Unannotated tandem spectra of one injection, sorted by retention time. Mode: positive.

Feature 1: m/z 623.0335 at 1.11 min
(289.9398 7)
(331.9526 12)
(351.9580 9)
(393.9684 20)
(413.9727 12)
(415.9711 14)
(455.9872 17)
(457.9819 7)
(475.9932 21)
(477.9883 36)
(540.0047 100)
(541.0084 11)
(558.0181 35)
(623.0323 100)

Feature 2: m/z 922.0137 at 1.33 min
(113.0142 4)
(129.1034 4)
(326.1169 5)
(467.2491 4)
(677.9900 4)
(922.0150 100)

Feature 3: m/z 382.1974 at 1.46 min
(101.0648 4)
(120.0810 29)
(121.0894 3)
(128.1035 12)
(129.0999 10)
(136.0716 10)
(173.1261 100)
(174.1240 5)
(182.0805 6)
(201.1191 5)
(207.1136 7)
(223.1081 6)
(235.0992 4)
(248.0821 4)

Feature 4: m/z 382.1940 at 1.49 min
(101.0672 12)
(112.1146 5)
(113.0666 5)
(120.0804 8)
(128.1028 14)
(129.1024 14)
(136.0731 11)
(165.0527 8)
(173.0848 6)
(173.1267 100)
(174.1324 13)
(182.0809 8)
(201.1257 8)
(207.1067 9)

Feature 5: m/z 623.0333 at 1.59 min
(289.9416 6)
(331.9520 14)
(351.9607 10)
(393.9693 23)
(395.9624 6)
(413.9781 17)
(415.9706 13)
(455.9871 21)
(475.9944 23)
(477.9883 40)
(540.0060 100)
(541.0103 12)
(558.0159 35)
(623.0331 93)

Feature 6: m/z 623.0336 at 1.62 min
(289.9408 9)
(331.9544 10)
(351.9589 11)
(393.9706 21)
(413.9742 16)
(415.9745 17)
(455.9851 21)
(457.9828 8)
(475.9940 23)
(477.9877 39)
(540.0070 100)
(541.0065 12)
(558.0179 29)
(623.0327 84)

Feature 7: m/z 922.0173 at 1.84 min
(260.0924 3)
(668.5743 4)
(789.9935 4)
(922.0195 100)

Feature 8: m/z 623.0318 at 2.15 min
(287.9447 7)
(289.9433 6)
(331.9501 12)
(351.9588 11)
(393.9664 22)
(413.9782 14)
(415.9725 15)
(455.9865 17)
(475.9880 21)
(477.9902 35)
(540.0065 100)
(541.0089 11)
(558.0157 38)
(623.0327 97)

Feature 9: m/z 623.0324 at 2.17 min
(289.9443 8)
(331.9525 12)
(351.9586 10)
(393.9694 26)
(413.9760 15)
(415.9724 15)
(455.9873 22)
(457.9802 8)
(475.9926 19)
(477.9884 43)
(540.0054 100)
(541.0118 14)
(558.0167 33)
(623.0318 89)

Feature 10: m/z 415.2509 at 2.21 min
(128.0655 7)
(129.0986 8)
(136.0591 10)
(169.1273 6)
(173.1252 44)
(174.1307 7)
(201.0660 5)
(201.1292 6)
(209.0599 6)
(215.1368 100)
(216.1389 18)
(229.1563 10)
(331.2148 6)
(352.1172 6)

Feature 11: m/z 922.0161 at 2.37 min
(264.0053 4)
(304.1921 4)
(374.1026 4)
(432.1574 4)
(448.1560 4)
(472.0491 4)
(477.1584 4)
(531.2042 4)
(571.1714 5)
(574.2285 5)
(591.2557 4)
(604.2554 5)
(789.9724 7)
(922.0131 100)

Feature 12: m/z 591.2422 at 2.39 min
(157.0543 11)
(167.0802 48)
(174.0869 24)
(195.0753 100)
(196.0756 12)
(202.0787 17)
(219.1363 12)
(259.0726 70)
(270.1439 13)
(316.1429 13)
(333.1746 11)
(373.1161 17)
(415.1197 11)
(460.1529 14)

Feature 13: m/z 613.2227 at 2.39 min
(171.0761 7)
(205.0901 11)
(318.1430 8)
(383.1709 8)
(390.1290 9)
(413.1888 7)
(436.1447 45)
(437.1483 14)
(549.1250 12)
(549.2257 100)
(550.1653 12)
(550.2349 31)
(554.1912 12)
(613.2258 34)

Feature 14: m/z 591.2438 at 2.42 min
(157.0615 19)
(167.0785 53)
(174.0835 25)
(195.0751 100)
(202.0800 49)
(259.0712 85)
(270.1443 19)
(309.1143 13)
(316.1497 14)
(351.1285 13)
(373.1180 20)
(415.1263 17)
(442.1376 23)
(460.1452 13)

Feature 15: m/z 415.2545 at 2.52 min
(101.0698 5)
(112.0997 2)
(128.1026 6)
(129.0988 4)
(136.0621 2)
(141.0653 2)
(169.1324 5)
(173.1257 32)
(174.1260 2)
(187.0674 2)
(201.0697 2)
(201.1164 5)
(215.1369 100)
(216.1396 10)

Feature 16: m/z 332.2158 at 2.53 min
(101.0671 9)
(107.0470 5)
(110.0949 5)
(120.0819 7)
(128.1031 20)
(129.1033 5)
(142.1170 5)
(155.1133 10)
(169.0739 49)
(170.0788 4)
(173.1259 100)
(174.1305 12)
(187.1421 17)
(241.0917 14)

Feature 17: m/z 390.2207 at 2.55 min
(114.0544 7)
(132.0621 100)
(133.0653 6)
(140.0786 6)
(142.0452 17)
(144.1003 7)
(149.0230 37)
(168.0954 7)
(185.1261 10)
(187.1082 7)
(213.1255 14)
(231.1314 50)
(232.1362 7)
(239.1276 6)

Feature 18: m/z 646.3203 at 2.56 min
(153.1050 10)
(199.1053 6)
(201.1229 12)
(215.1407 7)
(245.0926 36)
(263.0986 6)
(265.1223 20)
(266.1262 7)
(285.1545 11)
(298.1760 35)
(299.1783 7)
(362.1695 100)
(363.1798 21)
(646.3202 14)

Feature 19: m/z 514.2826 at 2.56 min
(157.0978 21)
(171.0773 7)
(171.1136 11)
(181.0941 34)
(185.0884 19)
(199.1046 9)
(229.1524 100)
(230.1593 11)
(242.1160 5)
(268.1044 9)
(268.1317 27)
(269.1317 6)
(286.1368 8)
(316.1884 19)

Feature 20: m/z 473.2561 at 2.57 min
(128.1039 5)
(132.0641 39)
(136.0730 10)
(141.0975 6)
(169.1302 12)
(201.1205 11)
(203.0622 7)
(215.1357 100)
(216.1383 10)
(231.0702 6)
(231.1340 22)
(259.1311 7)
(286.1711 6)
(301.0779 5)

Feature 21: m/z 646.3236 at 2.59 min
(171.1083 8)
(181.0952 13)
(187.1067 8)
(201.1242 12)
(219.1191 9)
(245.0569 8)
(245.0929 45)
(247.0930 8)
(265.1175 20)
(266.1301 8)
(298.1748 28)
(362.1718 100)
(363.1703 20)
(442.1677 8)

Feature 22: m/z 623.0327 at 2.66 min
(289.9410 9)
(331.9526 16)
(351.9613 11)
(393.9693 27)
(413.9762 15)
(415.9718 15)
(455.9883 22)
(457.9836 8)
(475.9922 30)
(477.9880 42)
(540.0048 100)
(541.0106 15)
(558.0150 35)
(623.0341 94)

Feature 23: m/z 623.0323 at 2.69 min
(289.9427 8)
(331.9504 14)
(351.9582 10)
(393.9709 26)
(413.9699 15)
(415.9713 16)
(455.9875 24)
(457.9805 7)
(475.9937 23)
(477.9881 48)
(540.0053 100)
(541.0042 13)
(558.0146 37)
(623.0317 95)

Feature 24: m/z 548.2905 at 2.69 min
(120.0788 9)
(132.0630 48)
(146.0577 33)
(159.0739 36)
(175.1036 19)
(219.0746 11)
(237.0913 11)
(245.1484 100)
(246.1517 15)
(273.1480 29)
(276.1454 30)
(312.1503 10)
(338.1331 9)
(374.1830 13)

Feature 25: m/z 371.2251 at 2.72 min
(129.0992 36)
(132.0965 9)
(133.0826 100)
(167.0816 11)
(167.1202 9)
(169.1357 16)
(177.1105 21)
(194.0907 9)
(197.0969 12)
(197.1270 11)
(217.1226 9)
(236.0580 12)
(249.0952 13)
(344.1504 9)

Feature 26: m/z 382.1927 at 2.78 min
(119.0511 8)
(120.0790 9)
(136.0299 5)
(136.0731 89)
(137.0705 6)
(160.0732 21)
(178.0232 6)
(178.0873 28)
(179.0814 6)
(186.1140 7)
(187.1099 13)
(217.1037 5)
(223.1057 100)
(224.1095 10)

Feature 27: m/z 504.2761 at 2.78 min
(129.0989 16)
(197.1241 5)
(215.0884 5)
(215.1373 100)
(216.1419 11)
(238.1138 5)
(240.1006 5)
(256.1279 7)
(327.1630 11)
(439.2318 6)
(439.2690 6)
(449.2489 6)
(467.2594 15)
(468.2607 7)

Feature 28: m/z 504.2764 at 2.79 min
(129.0997 24)
(130.0835 6)
(215.1352 100)
(216.1095 5)
(216.1388 14)
(230.1383 5)
(238.1217 6)
(256.1262 6)
(309.1444 5)
(327.1689 6)
(368.1880 4)
(439.2534 7)
(467.2566 19)
(468.2654 7)

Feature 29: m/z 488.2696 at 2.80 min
(101.0689 23)
(102.0527 47)
(132.0972 17)
(187.1419 100)
(196.1451 15)
(197.1284 59)
(201.1220 73)
(215.1364 44)
(216.1224 18)
(228.1350 20)
(229.1220 15)
(242.1495 94)
(243.1320 97)
(357.1553 16)

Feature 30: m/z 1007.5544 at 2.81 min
(129.0966 13)
(215.1398 27)
(286.1751 11)
(309.1542 15)
(327.1626 25)
(328.1634 9)
(439.2533 9)
(467.2596 34)
(468.2628 9)
(541.2964 100)
(542.3047 31)
(722.3620 10)
(793.4171 33)
(1007.5482 97)

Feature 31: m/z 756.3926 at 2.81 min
(126.0531 6)
(167.1130 3)
(169.0952 7)
(195.1110 7)
(219.1517 6)
(247.1472 9)
(316.1453 15)
(317.1476 5)
(363.2018 3)
(413.2005 60)
(414.1936 10)
(510.2564 100)
(511.2573 30)
(512.2571 8)

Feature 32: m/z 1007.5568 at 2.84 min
(129.1021 14)
(215.1407 28)
(309.1518 23)
(327.1667 34)
(368.1953 14)
(467.2626 34)
(468.2561 20)
(541.2319 19)
(541.2931 100)
(542.2528 14)
(542.3006 21)
(793.4016 17)
(793.4398 22)
(1007.5545 83)

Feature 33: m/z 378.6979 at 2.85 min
(120.0769 100)
(130.0475 46)
(141.1033 23)
(148.0599 53)
(169.0960 36)
(195.1103 52)
(219.0990 24)
(219.1456 76)
(247.1449 49)
(266.1458 43)
(294.1847 29)
(316.1486 44)
(344.1931 27)
(363.2010 29)

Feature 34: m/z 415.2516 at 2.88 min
(120.0761 6)
(128.0694 6)
(133.0834 100)
(134.0866 6)
(138.0524 7)
(171.1481 24)
(177.1128 21)
(187.1080 8)
(195.1211 11)
(215.1409 10)
(221.1441 6)
(223.1101 7)
(302.1528 9)
(415.2473 7)

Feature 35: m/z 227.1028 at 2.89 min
(137.0136 17)
(139.0459 10)
(152.0595 10)
(161.0645 40)
(163.0279 33)
(181.0336 39)
(183.0772 56)
(189.0400 30)
(205.0199 10)
(205.0908 40)
(207.0532 100)
(208.0528 13)
(225.0665 25)
(227.0998 50)

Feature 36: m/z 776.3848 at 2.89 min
(157.0958 6)
(185.0917 15)
(195.1131 6)
(201.1214 11)
(219.1487 10)
(229.1188 8)
(247.1421 12)
(296.1611 9)
(316.1682 9)
(346.1601 20)
(443.2121 100)
(444.2148 22)
(512.2457 7)
(530.2401 16)

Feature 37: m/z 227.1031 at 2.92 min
(139.0483 16)
(145.0136 10)
(161.0637 27)
(163.0251 39)
(174.0709 10)
(181.0364 66)
(182.0418 10)
(183.0773 61)
(189.0430 40)
(205.0902 57)
(207.0520 100)
(208.0544 10)
(225.0630 26)
(227.1021 48)

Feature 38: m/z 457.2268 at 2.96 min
(102.0449 7)
(118.0828 9)
(130.0496 6)
(155.1155 5)
(169.1308 25)
(183.1110 100)
(184.1118 12)
(197.1250 17)
(201.1227 8)
(211.1069 11)
(215.1398 5)
(216.1294 7)
(229.0797 6)
(229.1170 23)

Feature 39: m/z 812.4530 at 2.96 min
(185.1244 6)
(195.1065 6)
(302.1650 15)
(305.1428 10)
(316.1472 5)
(387.1868 13)
(388.1958 7)
(396.2219 6)
(399.2209 100)
(400.2235 19)
(413.2020 24)
(414.2090 8)
(510.2540 45)
(511.2597 13)

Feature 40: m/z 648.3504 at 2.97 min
(171.0738 7)
(173.1268 28)
(185.0871 13)
(193.0808 7)
(201.1184 16)
(233.1669 9)
(242.1517 20)
(243.1315 18)
(260.1581 16)
(270.1398 11)
(290.1305 45)
(317.1384 8)
(387.1863 100)
(388.1891 31)

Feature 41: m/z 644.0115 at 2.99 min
(130.0715 7)
(136.0763 8)
(185.0908 20)
(193.0859 8)
(195.0982 7)
(207.1079 8)
(219.1348 7)
(233.1657 16)
(261.1404 9)
(290.1346 48)
(301.1095 7)
(387.1859 100)
(388.1912 9)
(602.0353 11)

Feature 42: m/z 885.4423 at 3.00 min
(120.0801 5)
(126.0533 5)
(195.1130 7)
(247.1396 8)
(344.1866 4)
(399.2287 5)
(445.1801 6)
(542.2498 25)
(543.2463 8)
(639.1584 4)
(639.2982 100)
(640.3019 28)
(641.3060 9)
(885.4336 5)

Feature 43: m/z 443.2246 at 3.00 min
(120.0767 18)
(130.0467 13)
(148.0597 21)
(173.0913 9)
(187.1037 15)
(201.1223 12)
(215.1374 100)
(216.1407 13)
(219.1473 16)
(229.1249 9)
(235.1427 11)
(241.0739 13)
(266.1498 11)
(363.2009 12)

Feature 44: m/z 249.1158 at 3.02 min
(145.0142 11)
(161.0617 32)
(163.0279 24)
(174.0712 12)
(181.0360 38)
(183.0753 29)
(189.0416 20)
(205.0884 35)
(207.0533 67)
(208.0569 9)
(225.0616 16)
(227.1042 57)
(233.0691 38)
(249.1157 100)

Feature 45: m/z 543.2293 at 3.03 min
(173.0911 12)
(207.0526 20)
(215.1361 6)
(233.0679 12)
(251.0795 35)
(277.0960 42)
(303.1106 10)
(304.1171 6)
(321.1204 13)
(365.1505 8)
(409.1770 7)
(453.1985 26)
(497.2250 100)
(498.2338 24)

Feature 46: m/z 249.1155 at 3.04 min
(161.0598 28)
(163.0279 19)
(174.0697 14)
(181.0355 48)
(183.0760 46)
(189.0418 26)
(205.0876 37)
(207.0510 100)
(208.0613 12)
(211.0452 12)
(225.0647 34)
(227.0999 55)
(233.0655 51)
(249.1163 65)

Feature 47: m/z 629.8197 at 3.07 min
(187.1074 22)
(195.1065 13)
(201.1221 19)
(215.1386 19)
(219.1252 12)
(219.1444 13)
(229.1203 27)
(284.1590 35)
(381.1512 13)
(381.2133 100)
(382.2174 30)
(430.2330 52)
(431.2323 17)
(497.2334 14)

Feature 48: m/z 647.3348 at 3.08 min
(157.1019 5)
(185.0882 8)
(195.1068 7)
(217.1235 5)
(233.1655 12)
(242.1501 5)
(245.1262 4)
(261.1494 5)
(290.0971 7)
(290.1326 35)
(291.1330 4)
(387.1828 100)
(388.1848 17)
(389.1801 6)

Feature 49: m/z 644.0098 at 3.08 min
(136.0780 5)
(182.0862 6)
(187.0976 7)
(201.1258 7)
(217.1214 6)
(233.1609 5)
(247.1387 5)
(249.1181 5)
(257.1470 5)
(261.1583 8)
(290.1265 15)
(369.1815 5)
(387.1887 100)
(388.1968 11)

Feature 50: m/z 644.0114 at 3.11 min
(120.0795 10)
(187.1078 14)
(195.1113 8)
(201.1241 9)
(215.1394 10)
(233.1644 14)
(261.1563 9)
(282.1484 12)
(290.1338 50)
(300.1575 8)
(316.1600 9)
(387.1018 10)
(387.1882 100)
(398.1380 8)

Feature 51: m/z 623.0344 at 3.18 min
(289.9414 7)
(331.9506 14)
(351.9588 7)
(393.9708 23)
(413.9775 17)
(415.9654 15)
(455.9874 19)
(457.9834 8)
(475.9922 28)
(477.9896 39)
(540.0061 100)
(541.0095 12)
(558.0172 37)
(623.0320 91)

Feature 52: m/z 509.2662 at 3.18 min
(129.1013 6)
(215.1380 4)
(240.1366 4)
(365.2614 4)
(366.1533 5)
(366.2408 77)
(367.2447 15)
(384.2429 10)
(422.2094 5)
(491.1537 6)
(491.2538 100)
(492.2590 23)
(493.2552 10)
(509.2621 61)

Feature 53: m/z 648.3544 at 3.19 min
(171.0735 25)
(173.1268 66)
(189.0833 19)
(201.1215 40)
(230.1171 20)
(242.1468 23)
(243.1327 49)
(260.1598 28)
(270.1356 23)
(281.1196 17)
(290.1340 44)
(299.1382 23)
(387.1861 100)
(388.1898 21)

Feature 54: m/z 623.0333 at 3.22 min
(289.9406 8)
(331.9499 13)
(351.9601 9)
(393.9721 24)
(413.9745 14)
(415.9760 14)
(455.9855 18)
(475.9946 21)
(477.9890 45)
(540.0059 100)
(541.0079 13)
(558.0176 33)
(559.0231 7)
(623.0338 100)

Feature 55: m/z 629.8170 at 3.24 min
(187.1068 21)
(201.1222 53)
(212.0997 27)
(217.1191 42)
(219.1299 24)
(229.1172 28)
(230.1115 32)
(284.1554 35)
(299.1396 31)
(381.2106 91)
(382.2108 24)
(412.2253 26)
(430.2278 100)
(431.2388 25)

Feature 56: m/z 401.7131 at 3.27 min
(129.1004 48)
(143.1174 23)
(144.0977 48)
(158.0917 34)
(171.1121 67)
(172.0676 26)
(175.1183 100)
(181.0965 39)
(195.0776 29)
(226.1497 22)
(257.1578 39)
(274.1802 61)
(340.1809 23)
(357.2193 30)

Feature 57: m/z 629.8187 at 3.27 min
(187.1063 29)
(201.1212 21)
(217.1161 35)
(229.1213 23)
(243.1344 17)
(284.1583 37)
(300.1515 16)
(356.1429 18)
(381.2097 100)
(382.2021 19)
(382.2164 23)
(430.2294 44)
(627.2934 20)
(627.3300 23)

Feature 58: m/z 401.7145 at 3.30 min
(129.1004 20)
(143.1142 25)
(144.1001 100)
(171.1145 56)
(175.1172 58)
(181.0951 42)
(185.0947 19)
(201.1264 20)
(217.1145 31)
(245.0844 18)
(257.1631 24)
(274.1829 36)
(340.1924 19)
(357.1909 27)

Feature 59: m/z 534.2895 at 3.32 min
(120.0781 28)
(121.0814 5)
(159.1144 5)
(173.1279 6)
(183.1089 17)
(186.1196 5)
(187.1051 100)
(188.1069 8)
(201.1222 6)
(203.1027 6)
(214.1150 7)
(217.1316 6)
(245.1215 8)
(334.1746 9)

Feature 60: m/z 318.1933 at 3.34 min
(110.0656 15)
(129.1012 43)
(130.0843 13)
(132.0966 16)
(133.0866 26)
(136.0738 11)
(157.1304 100)
(158.0756 11)
(175.1230 16)
(204.1370 12)
(209.1269 20)
(239.1461 21)
(244.1619 33)
(272.1223 15)

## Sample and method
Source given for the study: animalia
Acquired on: maXis
Preparation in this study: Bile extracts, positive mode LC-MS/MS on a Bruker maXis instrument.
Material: bile
Method: positive mode LC-MS/MS, maXis
Project: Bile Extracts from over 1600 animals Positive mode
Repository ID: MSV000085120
